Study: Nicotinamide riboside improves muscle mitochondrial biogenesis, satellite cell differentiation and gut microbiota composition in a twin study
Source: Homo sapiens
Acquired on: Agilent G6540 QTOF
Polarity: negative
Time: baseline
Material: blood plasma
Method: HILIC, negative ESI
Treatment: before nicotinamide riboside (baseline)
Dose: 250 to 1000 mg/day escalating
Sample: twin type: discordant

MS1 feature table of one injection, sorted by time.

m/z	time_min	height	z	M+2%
817.003	5.53	1.0e3	-	-
362.994	5.54	1.3e3	-	-
513.000	5.55	1.4e3	-	-
288.993	5.55	1.4e3	-	-
560.999	5.55	1.3e3	-	-
692.993	5.55	1.2e3	-	-
423.002	5.56	1.7e3	-	-
392.989	5.56	1.5e3	-	-
170.944	5.56	1.2e3	-	-
688.999	5.56	1.1e3	-	-
426.986	5.57	1.7e3	-	-
476.995	5.57	1.5e3	-	-
860.999	5.57	1.1e3	-	-
677.005	5.57	1.1e3	-	-
448.990	5.58	1.5e3	-	-
749.001	5.58	1.4e3	-	-
290.989	5.58	1.2e3	-	-
594.985	5.58	1.2e3	-	-
248.996	5.58	1.1e3	-	-
274.992	5.59	1.6e3	-	-
644.989	5.59	1.2e3	-	-
462.998	5.59	1.2e3	-	-
292.986	5.59	1.2e3	-	-
364.988	5.59	1.2e3	-	-
334.991	5.59	1.1e3	-	-
306.991	5.62	1.8e3	-	-
526.990	5.62	1.3e3	-	-
737.004	5.63	1.4e3	-	-
378.999	5.63	1.1e3	-	-
258.996	5.65	1.2e3	-	-
340.991	5.66	1.6e3	-	-
280.988	5.66	1.6e3	-	-
356.988	5.66	1.6e3	-	-
662.993	5.66	1.3e3	-	-
637.001	5.66	1.2e3	-	-
849.001	5.66	1.1e3	-	-
400.991	5.67	1.7e3	-	-
554.996	5.67	1.6e3	-	-
452.997	5.67	1.5e3	-	-
744.998	5.67	1.3e3	-	-
462.997	5.67	1.3e3	-	-
877.003	5.67	1.2e3	-	-
927.004	5.67	1.1e3	-	-
306.997	5.68	1.8e3	-	-
454.988	5.68	1.6e3	-	-
757.001	5.68	1.2e3	-	-
752.990	5.68	1.1e3	-	-
508.991	5.69	1.7e3	-	-
522.997	5.69	1.5e3	-	-
544.991	5.69	1.5e3	-	-
708.999	5.69	1.4e3	-	-
392.991	5.69	1.3e3	-	-
360.995	5.69	1.2e3	-	-
593.000	5.69	1.2e3	-	-
588.990	5.69	1.1e3	-	-
486.996	5.70	1.6e3	-	-
336.990	5.70	1.6e3	-	-
370.992	5.70	1.4e3	-	-
226.987	5.70	1.3e3	-	-
629.000	5.70	1.3e3	-	-
710.996	5.70	1.3e3	-	-
853.002	5.70	1.1e3	-	-
537.001	5.71	1.8e3	-	-
969.007	5.71	1.1e3	-	-
825.002	5.71	1.1e3	-	-
534.995	5.72	1.6e3	-	-
298.992	5.72	1.6e3	-	-
346.995	5.72	1.5e3	-	-
259.000	5.72	1.5e3	-	-
414.998	5.72	1.5e3	-	-
452.989	5.72	1.4e3	-	-
835.003	5.72	1.3e3	-	-
238.996	5.72	1.2e3	-	-
670.993	5.72	1.1e3	-	-
478.994	5.73	1.7e3	-	-
438.996	5.73	1.7e3	-	-
654.998	5.73	1.6e3	-	-
342.988	5.73	1.5e3	-	-
366.995	5.73	1.3e3	-	-
741.003	5.73	1.3e3	-	-
618.998	5.73	1.3e3	-	-
658.999	5.73	1.3e3	-	-
208.985	5.73	1.3e3	-	-
596.992	5.73	1.2e3	-	-
594.989	5.73	1.2e3	-	-
721.003	5.74	1.1e3	-	-
611.001	5.74	1.1e3	-	-
709.004	5.74	1.1e3	-	-
498.996	5.75	1.5e3	-	-
608.997	5.75	1.3e3	-	-
556.998	5.75	1.3e3	-	-
701.000	5.75	1.2e3	-	-
304.987	5.75	1.2e3	-	-
528.992	5.75	1.2e3	-	-
364.988	5.75	1.2e3	-	-
526.998	5.75	1.1e3	-	-
426.993	5.75	1.0e3	-	-
412.991	5.76	1.4e3	-	-
666.996	5.76	1.3e3	-	-
787.001	5.76	1.2e3	-	-
815.000	5.76	1.2e3	-	-
765.000	5.76	1.2e3	-	-
706.998	5.76	1.2e3	-	-
388.994	5.77	1.6e3	-	-
378.996	5.77	1.5e3	-	-
684.999	5.77	1.4e3	-	-
797.001	5.77	1.2e3	-	-
492.995	5.78	1.6e3	-	-
464.999	5.78	1.5e3	-	-
320.996	5.78	1.4e3	-	-
396.988	5.78	1.2e3	-	-
450.990	5.79	1.6e3	-	-
322.994	5.79	1.5e3	-	-
414.994	5.79	1.5e3	-	-
226.990	5.79	1.5e3	-	-
286.992	5.79	1.4e3	-	-
398.996	5.79	1.1e3	-	-
472.996	5.80	1.7e3	-	-
404.994	5.80	1.5e3	-	-
512.996	5.80	1.5e3	-	-
576.997	5.80	1.5e3	-	-
714.996	5.80	1.3e3	-	-
755.000	5.80	1.2e3	-	-
785.001	5.80	1.2e3	-	-
791.001	5.80	1.1e3	-	-
794.998	5.80	1.1e3	-	-
316.990	5.81	1.6e3	-	-
644.988	5.81	1.4e3	-	-
262.994	5.82	1.5e3	-	-
596.999	5.82	1.4e3	-	-
590.993	5.82	1.3e3	-	-
720.998	5.82	1.2e3	-	-
526.992	5.82	1.2e3	-	-
905.004	5.82	1.2e3	-	-
316.996	5.82	1.2e3	-	-
664.998	5.83	1.2e3	-	-
402.985	5.83	1.2e3	-	-
452.995	5.84	1.7e3	-	-
444.989	5.84	1.7e3	-	-
368.990	5.84	1.6e3	-	-
552.995	5.84	1.5e3	-	-
658.997	5.84	1.5e3	-	-
668.999	5.84	1.3e3	-	-
692.999	5.84	1.2e3	-	-
741.001	5.84	1.2e3	-	-
781.000	5.84	1.2e3	-	-
340.995	5.85	1.6e3	-	-
616.996	5.85	1.4e3	-	-
736.999	5.85	1.3e3	-	-
328.993	5.85	1.3e3	-	-
674.998	5.85	1.2e3	-	-
952.998	5.85	1.1e3	-	-
500.993	5.86	1.7e3	-	-
162.839	5.86	1.7e3	-	-
610.993	5.86	1.2e3	-	-
793.008	5.86	1.1e3	-	-
464.994	5.87	1.7e3	-	-
344.987	5.87	1.6e3	-	-
494.990	5.87	1.6e3	-	-
570.996	5.87	1.6e3	-	-
304.988	5.87	1.5e3	-	-
600.996	5.87	1.5e3	-	-
619.003	5.87	1.5e3	-	-
530.999	5.87	1.5e3	-	-
352.989	5.87	1.4e3	-	-
410.995	5.87	1.3e3	-	-
773.002	5.87	1.1e3	-	-
827.002	5.87	1.1e3	-	-
358.992	5.88	1.7e3	-	-
466.994	5.88	1.6e3	-	-
614.997	5.88	1.6e3	-	-
448.999	5.88	1.6e3	-	-
296.996	5.88	1.5e3	-	-
518.993	5.88	1.5e3	-	-
570.992	5.88	1.5e3	-	-
256.988	5.88	1.4e3	-	-
560.992	5.88	1.3e3	-	-
274.989	5.88	1.3e3	-	-
871.005	5.88	1.1e3	-	-
566.997	5.89	1.4e3	-	-
536.994	5.89	1.4e3	-	-
584.997	5.89	1.4e3	-	-
831.000	5.89	1.3e3	-	-
290.994	5.89	1.1e3	-	-
448.991	5.90	1.7e3	-	-
458.990	5.90	1.7e3	-	-
334.992	5.90	1.6e3	-	-
602.994	5.90	1.4e3	-	-
284.996	5.90	1.3e3	-	-
404.991	5.90	1.3e3	-	-
762.994	5.90	1.1e3	-	-
845.005	5.90	1.1e3	-	-
500.988	5.91	1.7e3	-	-
594.996	5.91	1.4e3	-	-
446.995	5.91	1.3e3	-	-
402.991	5.91	1.3e3	-	-
811.002	5.91	1.2e3	-	-
861.001	5.91	1.2e3	-	-
730.997	5.91	1.2e3	-	-
709.000	5.91	1.1e3	-	-
354.992	5.92	1.6e3	-	-
598.997	5.92	1.4e3	-	-
342.990	5.92	1.4e3	-	-
779.003	5.92	1.4e3	-	-
729.001	5.92	1.3e3	-	-
280.986	5.92	1.3e3	-	-
586.998	5.93	1.7e3	-	-
290.989	5.93	1.4e3	-	-
362.988	5.93	1.4e3	-	-
428.994	5.93	1.3e3	-	-
789.001	5.93	1.3e3	-	-
386.988	5.95	1.8e3	-	-
710.996	5.95	1.3e3	-	-
298.992	5.95	1.3e3	-	-
366.991	5.95	1.3e3	-	-
671.002	5.95	1.1e3	-	-
424.995	5.96	1.5e3	-	-
240.991	5.96	1.4e3	-	-
739.000	5.96	1.3e3	-	-
727.006	5.96	1.3e3	-	-
647.004	5.96	1.3e3	-	-
793.000	5.96	1.2e3	-	-
364.994	5.96	1.1e3	-	-
500.995	5.97	1.8e3	-	-
422.997	5.97	1.7e3	-	-
660.998	5.97	1.3e3	-	-
576.991	5.97	1.3e3	-	-
524.997	5.97	1.3e3	-	-
202.996	5.97	1.3e3	-	-
774.992	5.97	1.2e3	-	-
670.995	5.97	1.1e3	-	-
1001.007	5.97	1.1e3	-	-
252.991	5.98	1.4e3	-	-
636.999	5.98	1.3e3	-	-
492.991	5.98	1.3e3	-	-
410.989	5.98	1.2e3	-	-
288.994	5.98	1.2e3	-	-
438.996	5.99	1.5e3	-	-
310.996	5.99	1.2e3	-	-
766.998	5.99	1.1e3	-	-
556.993	5.99	1.1e3	-	-
544.994	6.00	1.6e3	-	-
392.992	6.00	1.4e3	-	-
648.996	6.00	1.4e3	-	-
594.987	6.00	1.2e3	-	-
604.997	6.01	1.6e3	-	-
372.990	6.01	1.4e3	-	-
278.988	6.01	1.4e3	-	-
558.991	6.01	1.4e3	-	-
567.000	6.01	1.3e3	-	-
542.996	6.01	1.1e3	-	-
226.991	6.02	1.6e3	-	-
442.989	6.02	1.3e3	-	-
833.002	6.02	1.2e3	-	-
872.996	6.02	1.1e3	-	-
975.003	6.02	1.1e3	-	-
937.006	6.02	1.1e3	-	-
945.005	6.02	1.1e3	-	-
748.992	6.02	1.0e3	-	-
562.993	6.03	1.4e3	-	-
724.999	6.03	1.2e3	-	-
777.003	6.03	1.1e3	-	-
703.005	6.03	1.1e3	-	-
867.004	6.03	1.1e3	-	-
272.997	6.03	1.1e3	-	-
775.005	6.04	1.3e3	-	-
398.998	6.04	1.3e3	-	-
480.998	6.04	1.2e3	-	-
851.001	6.04	1.2e3	-	-
638.997	6.04	1.2e3	-	-
794.994	6.04	1.1e3	-	-
236.982	6.04	1.1e3	-	-
342.985	6.05	1.7e3	-	-
392.986	6.05	1.7e3	-	-
460.990	6.05	1.2e3	-	-
909.004	6.05	1.1e3	-	-
893.002	6.05	1.1e3	-	-
682.999	6.06	1.4e3	-	-
380.993	6.06	1.4e3	-	-
410.993	6.06	1.3e3	-	-
592.994	6.06	1.3e3	-	-
538.991	6.06	1.3e3	-	-
714.997	6.06	1.3e3	-	-
278.991	6.06	1.0e3	-	-
286.992	6.07	1.4e3	-	-
378.995	6.07	1.4e3	-	-
650.994	6.07	1.4e3	-	-
841.002	6.07	1.3e3	-	-
729.007	6.07	1.2e3	-	-
612.996	6.07	1.2e3	-	-
420.997	6.08	1.5e3	-	-
693.000	6.08	1.3e3	-	-
412.986	6.08	1.3e3	-	-
306.993	6.08	1.3e3	-	-
821.002	6.08	1.2e3	-	-
777.002	6.08	1.2e3	-	-
893.011	6.08	1.1e3	-	-
286.987	6.08	1.1e3	-	-
973.007	6.08	1.1e3	-	-
386.991	6.09	1.8e3	-	-
504.992	6.09	1.6e3	-	-
482.992	6.09	1.5e3	-	-
668.999	6.09	1.4e3	-	-
716.999	6.09	1.4e3	-	-
362.992	6.09	1.3e3	-	-
220.987	6.09	1.3e3	-	-
889.000	6.09	1.1e3	-	-
306.998	6.10	1.5e3	-	-
634.996	6.10	1.5e3	-	-
694.993	6.10	1.4e3	-	-
610.997	6.10	1.3e3	-	-
734.999	6.10	1.2e3	-	-
823.004	6.10	1.1e3	-	-
837.002	6.10	1.1e3	-	-
528.990	6.11	1.5e3	-	-
336.988	6.11	1.4e3	-	-
731.000	6.11	1.4e3	-	-
340.998	6.11	1.3e3	-	-
462.994	6.11	1.3e3	-	-
524.991	6.11	1.2e3	-	-
744.993	6.11	1.2e3	-	-
384.993	6.12	1.8e3	-	-
644.997	6.12	1.3e3	-	-
793.000	6.12	1.3e3	-	-
223.000	6.12	1.1e3	-	-
572.995	6.13	1.6e3	-	-
366.989	6.13	1.4e3	-	-
402.995	6.13	1.3e3	-	-
352.991	6.13	1.3e3	-	-
456.986	6.13	1.1e3	-	-
444.989	6.14	1.8e3	-	-
563.000	6.14	1.5e3	-	-
558.990	6.14	1.3e3	-	-
496.994	6.14	1.3e3	-	-
626.999	6.14	1.3e3	-	-
334.987	6.14	1.2e3	-	-
336.992	6.15	1.7e3	-	-
394.985	6.15	1.7e3	-	-
594.997	6.15	1.5e3	-	-
450.994	6.15	1.5e3	-	-
656.999	6.15	1.4e3	-	-
320.992	6.15	1.3e3	-	-
480.995	6.15	1.3e3	-	-
464.994	6.15	1.3e3	-	-
707.000	6.15	1.3e3	-	-
794.999	6.15	1.2e3	-	-
442.992	6.15	1.2e3	-	-
370.992	6.16	1.6e3	-	-
460.996	6.16	1.3e3	-	-
844.999	6.16	1.2e3	-	-
468.993	6.17	1.7e3	-	-
560.998	6.17	1.5e3	-	-
518.996	6.17	1.5e3	-	-
723.000	6.17	1.1e3	-	-
825.003	6.17	1.1e3	-	-
296.999	6.18	1.5e3	-	-
216.992	6.18	1.2e3	-	-
380.991	6.18	1.1e3	-	-
879.006	6.18	1.1e3	-	-
283.001	6.18	1.1e3	-	-
414.997	6.19	1.5e3	-	-
394.989	6.19	1.3e3	-	-
576.997	6.19	1.3e3	-	-
865.004	6.19	1.1e3	-	-
979.003	6.19	1.1e3	-	-
410.989	6.20	1.4e3	-	-
446.993	6.20	1.3e3	-	-
775.005	6.20	1.1e3	-	-
989.001	6.20	1.1e3	-	-
412.989	6.21	1.7e3	-	-
506.992	6.21	1.5e3	-	-
474.993	6.21	1.5e3	-	-
248.999	6.21	1.1e3	-	-
360.993	6.22	1.7e3	-	-
630.998	6.22	1.4e3	-	-
524.997	6.22	1.4e3	-	-
650.999	6.23	1.6e3	-	-
370.994	6.23	1.5e3	-	-
640.996	6.23	1.3e3	-	-
506.995	6.23	1.3e3	-	-
743.001	6.23	1.3e3	-	-
829.001	6.23	1.3e3	-	-
266.991	6.23	1.2e3	-	-
715.004	6.23	1.2e3	-	-
855.001	6.23	1.2e3	-	-
813.000	6.23	1.2e3	-	-
564.992	6.23	1.2e3	-	-
630.992	6.23	1.1e3	-	-
416.996	6.24	1.7e3	-	-
320.995	6.24	1.6e3	-	-
274.989	6.24	1.4e3	-	-
402.989	6.24	1.3e3	-	-
304.989	6.24	1.3e3	-	-
941.003	6.24	1.1e3	-	-
502.997	6.25	1.6e3	-	-
226.979	6.25	1.5e3	-	-
494.995	6.25	1.4e3	-	-
747.001	6.25	1.4e3	-	-
719.001	6.25	1.3e3	-	-
801.002	6.25	1.2e3	-	-
